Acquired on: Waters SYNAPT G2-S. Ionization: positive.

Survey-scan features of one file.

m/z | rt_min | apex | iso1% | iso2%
226.180 | 13.74 | 4.1e2 | - | -
659.227 | 13.75 | 6.5e2 | 24 | -
375.096 | 13.75 | 5.0e2 | - | -
557.217 | 13.77 | 6.6e2 | 28 | -
283.127 | 13.77 | 4.4e2 | - | -
226.106 | 13.79 | 1.6e3 | - | -
385.144 | 13.79 | 1.5e3 | - | -
401.119 | 13.81 | 1.7e3 | - | -
136.061 | 13.82 | 1.2e3 | - | -
126.054 | 13.82 | 7.6e2 | - | -
268.102 | 13.82 | 6.5e2 | - | -
745.257 | 13.82 | 4.7e2 | - | -
236.147 | 13.82 | 4.2e2 | - | -
402.096 | 13.82 | 4.0e2 | - | -
300.112 | 13.84 | 5.3e2 | - | -
252.108 | 13.84 | 3.4e2 | - | -
227.110 | 13.86 | 4.5e2 | - | -
254.101 | 13.87 | 5.3e2 | - | -
230.247 | 13.89 | 3.6e2 | - | -
801.244 | 13.91 | 4.9e2 | - | -
299.148 | 13.93 | 5.0e2 | - | -
763.225 | 13.93 | 4.7e2 | - | -
780.146 | 13.93 | 4.3e2 | - | -
326.376 | 13.93 | 4.2e2 | - | -
150.112 | 13.93 | 3.6e2 | - | -
779.143 | 13.94 | 4.5e2 | - | -
781.150 | 13.94 | 3.7e2 | - | -
793.673 | 13.94 | 3.6e2 | - | -
799.238 | 13.98 | 3.9e2 | - | -
799.248 | 14.02 | 5.4e2 | 76 | -
612.188 | 14.06 | 3.5e2 | - | -
416.032 | 14.11 | 4.4e2 | - | -
422.469 | 14.13 | 5.9e2 | - | -
241.271 | 14.18 | 3.6e2 | - | -
356.069 | 14.19 | 7.3e2 | - | -
429.086 | 14.19 | 7.0e2 | - | -
542.564 | 14.25 | 7.3e2 | 25 | -
266.998 | 14.25 | 6.1e2 | - | -
221.084 | 14.25 | 3.8e2 | - | -
613.183 | 14.27 | 6.7e2 | - | -
